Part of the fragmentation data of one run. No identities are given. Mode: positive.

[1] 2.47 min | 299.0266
peak  peak_mz  norm. int. %
1  299.0291  100
2  184.0072  40
3  148.0533  25
4  120.0442  15
5  148.0840  11
6  108.0479  10
7  116.0286  9
8  93.0324  9
9  148.0228  8
10  231.0605  8
11  109.1018  7
12  179.0588  7
13  231.0880  6
14  175.0860  6
15  179.1792  6
16  205.0673  6
17  185.0154  5
18  284.1248  5
19  149.0577  5
20  222.2234  5

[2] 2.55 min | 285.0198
peak  peak_mz  norm. int. %
1  156.0107  100
2  92.0496  17
3  192.0980  10
4  155.8890  9
5  131.0183  9
6  263.0550  9
7  108.0425  9
8  158.0123  8
9  84.9495  8
10  201.9667  7
11  238.9737  7
12  93.0537  7
13  238.0863  7
14  247.2382  7
15  271.9332  7
16  235.9866  6
17  98.9597  6
18  157.0173  6
19  261.9265  6
20  270.9365  6
21  185.0971  6
22  233.0606  6
23  280.9427  5
24  120.0725  5
25  198.2230  5
26  206.0838  5
27  214.9958  5
28  281.8611  5

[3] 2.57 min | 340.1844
peak  peak_mz  norm. int. %
1  116.0691  100
2  229.1528  38
3  338.1066  13
4  197.1339  10
5  205.0178  9
6  323.0661  9
7  327.0776  9
8  233.9574  8
9  293.9004  8
10  97.0316  7
11  129.0691  7
12  264.1729  7
13  181.0248  7
14  229.1216  7
15  129.1015  7
16  172.9864  7
17  225.1248  7
18  170.0488  6
19  258.9826  6
20  198.1350  6
21  227.1701  6
22  98.0539  6
23  169.0294  6
24  226.1613  6
25  110.0589  5
26  139.0394  5
27  125.0334  5
28  203.0544  5

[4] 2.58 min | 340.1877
peak  peak_mz  norm. int. %
1  116.0691  100
2  229.1526  33
3  197.1223  19
4  338.1121  17
5  211.1440  8
6  292.9926  6
7  253.0667  6
8  111.0927  6
9  281.0992  6
10  269.0364  5
11  220.9455  5
12  221.9504  5
13  248.2479  5
14  169.1326  5
15  290.0591  5
16  98.0609  4
17  183.1312  4
18  292.8781  4
19  87.1011  4
20  141.0645  4
21  217.1052  4
22  225.1267  4
23  319.1339  4
24  116.0481  4
25  143.1233  4
26  231.0740  4
27  302.0844  4
28  332.0677  4

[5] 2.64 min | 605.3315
peak  peak_mz  norm. int. %
1  244.1279  100
2  605.3325  55
3  391.1948  29
4  187.1440  17
5  215.1392  12
6  362.2094  12
7  147.0754  9
8  227.0969  8
9  245.1362  7
10  120.0872  7
11  392.2018  6
12  84.0477  6
13  425.1011  5
14  184.0385  5
15  387.2691  5
16  422.7918  5
17  130.0565  5
18  518.3463  5
19  536.1712  5
20  395.0229  5
21  173.1276  5
22  479.2193  5
23  425.2918  4
24  97.0284  4
25  499.9858  4
26  527.1680  4
27  550.4995  4
28  564.1890  4

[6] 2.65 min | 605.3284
peak  peak_mz  norm. int. %
1  244.1292  100
2  605.3273  58
3  391.1966  33
4  187.1427  19
5  147.0751  12
6  215.1365  10
7  244.0929  9
8  245.1288  9
9  392.2097  7
10  472.2481  7
11  602.2377  6
12  460.2575  5
13  539.9534  5
14  585.2307  5
15  457.4307  5
16  120.0802  5
17  499.2769  5
18  553.5287  5
19  473.1129  4
20  478.9427  4
21  196.2236  4
22  281.2954  4
23  442.9232  4
24  489.0554  4

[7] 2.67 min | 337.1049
peak  peak_mz  norm. int. %
1  337.1045  100
2  331.2194  14
3  172.1220  9
4  218.0980  8
5  267.0523  8
6  285.1286  7
7  196.0699  7
8  184.9494  7
9  323.0954  6
10  86.0958  6
11  234.1547  6
12  258.9029  6
13  130.0526  5
14  130.0852  5
15  139.0159  5
16  142.0693  5
17  256.1219  5
18  279.0987  5
19  88.0390  5
20  335.1388  5
21  240.0202  4
22  334.1541  4
23  197.0107  4
24  219.0185  4
25  233.9913  4
26  257.9953  4
27  317.0530  4
28  119.0481  4

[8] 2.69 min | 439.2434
peak  peak_mz  norm. int. %
1  292.2023  100
2  147.0441  90
3  439.2459  87
4  204.1017  60
5  421.2233  24
6  274.1910  20
7  275.1731  19
8  148.0461  17
9  205.1042  14
10  293.2102  9
11  267.1047  9
12  119.0449  9
13  337.2068  9
14  184.2044  7
15  221.1323  7
16  300.1927  7
17  319.0864  7
18  116.0683  6
19  276.1731  6
20  318.1920  6
21  437.3974  6
22  138.1193  6
23  171.1212  6
24  300.1279  6
25  358.2525  6
26  377.4349  6
27  420.1364  6
28  421.0245  6

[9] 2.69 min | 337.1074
peak  peak_mz  norm. int. %
1  318.0668  100
2  330.9418  91
3  245.0093  88
4  318.1791  84
5  242.1604  77
6  261.9911  74
7  230.0504  70
8  317.1355  67
9  204.1237  60
10  248.9426  58
11  242.9753  54
12  205.1325  49
13  313.1566  49
14  271.0135  47
15  331.1424  44
16  332.2153  40
17  275.1664  37
18  290.9218  37

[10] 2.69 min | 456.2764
peak  peak_mz  norm. int. %
1  229.1530  100
2  230.1636  25
3  268.0539  17
4  228.1357  15
5  155.1159  14
6  161.1028  11
7  416.8286  11
8  314.1960  10
9  380.1285  10
10  281.9871  10
11  267.9219  9
12  433.4625  9
13  273.0017  9
14  359.9361  9
15  406.1322  9
16  146.1645  8
17  275.1754  8
18  319.0402  8
19  159.0672  8
20  226.1624  8
21  295.0530  8
22  304.7993  8
23  320.9433  8
24  147.0432  8
25  86.0951  7
26  166.0728  7
27  395.0080  7
28  192.0267  7

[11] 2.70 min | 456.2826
peak  peak_mz  norm. int. %
1  229.1541  100
2  200.1429  18
3  230.1616  17
4  436.1647  11
5  86.0961  9
6  184.1187  9
7  372.0619  8
8  454.1223  8
9  196.8765  7
10  155.1203  7
11  454.2037  6
12  130.0467  6
13  201.1450  6
14  228.1234  6
15  187.1084  6
16  140.0684  6
17  425.4727  6
18  215.1380  5
19  230.0771  5
20  278.0344  5
21  209.0274  5
22  257.1877  5
23  250.9849  5
24  450.8299  5
25  179.1152  5
26  390.8733  5
27  158.8533  5
28  166.0880  5

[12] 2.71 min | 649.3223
peak  peak_mz  norm. int. %
1  187.1084  100
2  298.1438  49
3  334.1810  20
4  463.2231  19
5  188.1124  19
6  316.1542  18
7  504.0682  12
8  464.2242  12
9  565.0211  12
10  445.2079  11
11  435.2206  11
12  288.1375  10
13  321.0965  10
14  598.4305  10
15  162.0512  9
16  293.7456  9
17  619.3636  9
18  631.2139  9
19  337.0984  9
20  109.0258  8
21  183.1118  8
22  462.8218  8
23  447.0336  8
24  543.0997  8
25  322.0340  7
26  453.2224  7
27  532.2744  7
28  335.1814  7

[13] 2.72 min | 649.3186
peak  peak_mz  norm. int. %
1  187.1060  100
2  298.1362  46
3  649.3276  29
4  215.1035  18
5  334.1718  17
6  316.1501  16
7  463.2124  13
8  120.0764  13
9  188.1131  12
10  314.1132  9
11  445.2227  9
12  560.2687  9
13  602.6312  8
14  107.0502  8
15  647.2583  7
16  337.1042  7
17  607.7646  7
18  339.2474  7
19  542.2200  7
20  553.6958  7
21  600.8008  7
22  311.1998  6
23  217.1349  6
24  233.9620  6
25  267.1153  6
26  335.1638  6
27  419.2004  6
28  245.1295  6

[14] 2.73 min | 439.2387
peak  peak_mz  norm. int. %
1  292.2011  100
2  147.0432  82
3  204.1022  60
4  275.1747  16
5  293.2077  14
6  221.1284  12
7  119.0506  12
8  274.1911  10
9  148.0497  9
10  201.0580  8
11  205.1008  6
12  323.0884  5
13  421.2029  5
14  202.0602  4
15  291.0663  4
16  176.1140  4
17  149.0463  4
18  296.1091  4

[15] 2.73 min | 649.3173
peak  peak_mz  norm. int. %
1  187.1075  100
2  445.2025  32
3  298.1393  31
4  649.3195  21
5  215.1054  20
6  463.2205  17
7  335.0721  16
8  403.8606  12
9  435.2118  12
10  142.0884  12
11  446.2082  12
12  478.6510  12
13  288.1578  11
14  311.0445  11
15  583.1403  11
16  647.3159  11
17  221.1279  11
18  410.4147  11
19  442.1395  11
20  341.0694  10
21  513.9180  10
22  486.3766  10
23  120.0741  9
24  382.1910  9
25  549.4905  9
26  460.2201  9
27  543.0851  9
28  354.0316  8

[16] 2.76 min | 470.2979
peak  peak_mz  norm. int. %
1  242.1521  100
2  468.2474  99
3  229.1563  90
4  470.2940  74
5  355.2345  73
6  214.1557  43
7  116.0711  36
8  177.0546  35
9  204.1019  33
10  196.1410  28
11  452.2933  25
12  197.1290  24
13  145.0263  22
14  243.1543  22
15  178.0573  22
16  224.1398  21
17  230.1636  20
18  338.2205  16
19  292.1972  16
20  234.1118  15
21  331.1045  14
22  373.0928  14
23  356.2436  13
24  404.0311  13
25  430.6873  12
26  436.2816  12
27  141.0643  11
28  205.1021  11

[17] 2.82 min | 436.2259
peak  peak_mz  norm. int. %
1  147.0443  100
2  204.1028  75
3  292.2014  53
4  436.2219  15
5  119.0486  13
6  275.1742  12
7  279.1692  11
8  148.0454  11
9  218.1166  9
10  120.0859  8
11  379.1682  7
12  221.1324  7
13  131.0358  6
14  136.8863  6
15  404.4970  6
16  346.1267  6
17  229.0807  6
18  274.1879  6
19  301.0092  6
20  420.2266  6
21  105.0277  6
22  258.0220  6
23  369.0397  6
24  154.1211  5
25  239.2383  5
26  219.1182  5
27  363.8141  5
28  428.6716  5

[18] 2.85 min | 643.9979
peak  peak_mz  norm. int. %
1  640.9979  100
2  329.1849  46
3  631.0114  41
4  602.0279  38
5  527.7944  35
6  369.0862  34
7  427.4547  32
8  427.0789  31
9  540.1981  31
10  560.5980  31
11  325.1071  28
12  592.8748  28
13  226.9123  27
14  295.1985  27
15  495.7340  27
16  424.1173  26
17  582.3919  26
18  165.9422  25
19  560.4153  25
20  218.1331  24
21  277.3369  24
22  281.0286  24
23  578.4360  24
24  231.1465  23
25  247.1017  23
26  402.1414  23
27  416.9370  23
28  515.4366  23

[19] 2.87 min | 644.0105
peak  peak_mz  norm. int. %
1  644.0147  100
2  642.3745  20
3  640.9991  17
4  466.0905  15
5  230.1197  13
6  328.0037  13
7  486.8962  12
8  354.1643  12
9  476.7890  12
10  572.3265  11
11  187.1090  10
12  212.9214  10
13  333.0140  10
14  517.8980  9
15  601.0632  9
16  343.9686  9
17  357.0914  9
18  141.1053  9
19  276.8991  9
20  359.1657  9
21  521.0981  9
22  84.0787  8
23  254.1270  8
24  332.1086  8
25  397.1849  8
26  390.0825  8
27  294.0883  8
28  359.0041  8

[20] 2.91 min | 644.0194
peak  peak_mz  norm. int. %
1  644.0102  100
2  641.0056  32
3  557.4426  15
4  329.1729  13
5  602.0052  13
6  551.4698  12
7  594.4829  12
8  399.1733  9
9  435.9845  9
10  603.0466  9
11  177.1039  9
12  210.0470  9
13  504.4002  9
14  488.0369  8
15  601.9547  8
16  622.0524  8
17  636.7972  8
18  268.9875  8
19  499.2555  8
20  615.0793  8
21  314.9734  7
22  337.0143  7
23  506.7041  7
24  516.5142  7
25  627.1902  7
26  641.2245  7
27  452.0813  7
28  545.1771  7

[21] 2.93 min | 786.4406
peak  peak_mz  norm. int. %
1  786.4412  100
2  673.3484  18
3  674.3553  13
4  471.2639  13
5  374.2296  12
6  183.1467  12
7  584.3373  11
8  136.0772  10
9  472.2627  10
10  584.2818  10
11  585.3414  9
12  234.1299  9
13  562.0156  9
14  772.7256  9
15  449.9018  8
16  724.0655  8
17  233.1281  7
18  421.6599  7
19  568.0790  7
20  584.3727  7
21  358.1833  7
22  443.2672  7
23  699.6436  7
24  215.1416  7
25  231.1145  7
26  737.1348  7
27  634.7603  6
28  385.2209  6

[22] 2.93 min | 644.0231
peak  peak_mz  norm. int. %
1  86.0959  100
2  602.0286  98
3  628.1544  89
4  641.3044  89
5  641.0187  86
6  316.1035  84
7  496.1593  84
8  623.0334  80
9  551.9886  73
10  272.9294  70
11  216.1478  68
12  432.1216  68
13  641.2422  68
14  128.0505  66
15  206.0758  66
16  375.9670  66
17  482.9387  66
18  262.8816  64
19  329.1257  64
20  465.1486  64
21  530.3748  64
22  376.3174  61
23  411.2077  61
24  432.0414  61
25  227.1463  59
26  426.8245  59
27  595.3924  59
28  373.9619  57

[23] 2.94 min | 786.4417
peak  peak_mz  norm. int. %
1  786.4365  100
2  471.2595  39
3  584.3429  25
4  673.3494  19
5  211.1444  16
6  358.1797  16
7  585.3585  14
8  136.0759  14
9  183.1516  13
10  233.1273  11
11  261.1168  10
12  167.1141  8
13  544.7612  8
14  359.1880  8
15  443.2554  8
16  622.1324  8
17  557.3532  7
18  674.3484  7
19  262.1228  7
20  622.0027  7
21  647.1420  7
22  449.2928  6
23  542.0403  6
24  552.8692  6
25  442.1867  6
26  308.1985  5
27  350.4000  5
28  556.3544  5

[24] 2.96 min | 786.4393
peak  peak_mz  norm. int. %
1  786.4403  100
2  261.1226  27
3  673.3497  21
4  584.3467  21
5  471.2599  20
6  211.1331  13
7  195.1173  12
8  374.2000  11
9  644.0009  11
10  163.0438  10
11  783.3608  10
12  358.1744  10
13  614.4291  8
14  274.0663  7
15  506.9355  7
16  162.0339  7
17  443.2686  7
18  674.3592  7
19  233.1266  7
20  262.1316  7
21  537.4907  7
22  615.1099  7
23  665.2981  7
24  167.1179  6
25  765.7086  6
26  655.0390  6
27  264.1927  6
28  783.2560  6

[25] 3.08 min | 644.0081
peak  peak_mz  norm. int. %
1  644.0143  100
2  640.9967  20
3  641.3354  11
4  395.0753  10
5  486.1605  10
6  332.0674  9
7  144.9701  9
8  286.9186  9
9  499.8889  9
10  512.1208  9
11  542.3219  9
12  548.1788  9
13  641.5201  9
14  274.0903  8
15  502.2224  8
16  136.0618  8
17  514.7119  8
18  203.1016  8
19  80.9455  8
20  285.1931  8
21  379.6722  8
22  390.9898  8
23  237.0904  7
24  145.0472  7
25  260.0370  7
26  505.1787  7
27  640.4215  7
28  293.2141  7

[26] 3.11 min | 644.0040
peak  peak_mz  norm. int. %
1  644.0107  100
2  369.0238  21
3  543.1008  16
4  448.3698  14
5  523.5977  12
6  344.2404  11
7  458.2244  11
8  378.9753  10
9  641.3972  10
10  575.6420  9
11  523.1738  9
12  208.0598  9
13  212.1431  9
14  244.1325  9
15  640.9946  9
16  86.0968  9
17  261.1565  8
18  462.9484  8
19  641.3018  8
20  390.4256  8
21  501.5700  8
22  230.1564  8
23  401.0663  8
24  458.4736  7
25  535.9097  7
26  598.0975  7
27  188.1094  7
28  346.8964  7

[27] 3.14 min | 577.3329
peak  peak_mz  norm. int. %
1  577.3411  100
2  412.2573  44
3  86.0955  26
4  271.1752  25
5  228.1346  24
6  299.1711  17
7  242.1548  13
8  384.2531  13
9  186.0892  10
10  171.1132  10
11  285.0239  9
12  217.1293  8
13  418.0505  8
14  391.4717  8
15  441.7650  8
16  261.0244  7
17  172.1215  7
18  350.2093  7
19  504.2262  7
20  420.7911  6
21  208.1020  6
22  300.1827  6
23  520.1215  6
24  189.0572  6
25  366.1617  6
26  413.2308  6
27  575.4608  6
28  512.1011  6

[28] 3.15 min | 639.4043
peak  peak_mz  norm. int. %
1  639.4032  100
2  411.2606  20
3  229.1556  13
4  183.1516  11
5  211.1465  8
6  589.0559  8
7  311.1424  8
8  298.1709  8
9  536.4521  7
10  625.2353  7
11  77.9108  6
12  393.1007  6
13  538.6398  6
14  314.9533  6
15  281.0749  6
16  367.1502  6
17  285.0754  5
18  378.1690  5
19  492.7099  5
20  324.2419  5
21  334.8008  5
22  435.1065  5
23  470.6994  5
24  508.5467  5
25  86.0936  5
26  526.3279  5
27  574.4506  5
28  624.0438  5

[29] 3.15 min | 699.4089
peak  peak_mz  norm. int. %
1  699.4080  100
2  233.1291  41
3  261.1254  31
4  584.3557  30
5  586.3220  28
6  211.1437  28
7  183.1443  18
8  644.0193  17
9  471.2647  14
10  444.2687  12
11  249.1511  11
12  556.3464  11
13  324.0808  10
14  325.9173  10
15  480.0256  10
16  665.4088  10
17  356.0843  9
18  428.1776  9
19  487.2989  9
20  187.1103  9
21  187.1418  9
22  276.3301  9
23  312.9537  9
24  381.9003  9
25  422.9004  9
26  579.6976  9
27  229.0858  8
28  369.0493  8

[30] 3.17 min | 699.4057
peak  peak_mz  norm. int. %
1  699.4027  100
2  644.0131  23
3  586.3160  23
4  587.3260  21
5  261.1229  18
6  584.3439  14
7  233.1223  14
8  358.1799  14
9  136.0743  13
10  472.2674  13
11  443.2606  12
12  211.1421  10
13  309.2053  10
14  471.2565  9
15  657.6337  9
16  697.3417  8
17  514.5771  7
18  573.1506  7
19  228.1009  7
20  259.1451  7
21  362.9607  7
22  613.0455  7
23  486.2105  7
24  229.1495  7
25  505.8876  7
26  581.7507  7
27  583.0615  6
28  585.0466  6

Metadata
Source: Homo sapiens
Instrument: impact
This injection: method: C18 reverse phase, ESI positive, Maxis Impact HD; clinical group: healthy; time: day 0; material: feces; extract: ethanol-water (9:1)
Dataset: Malawi Legume Study
Repository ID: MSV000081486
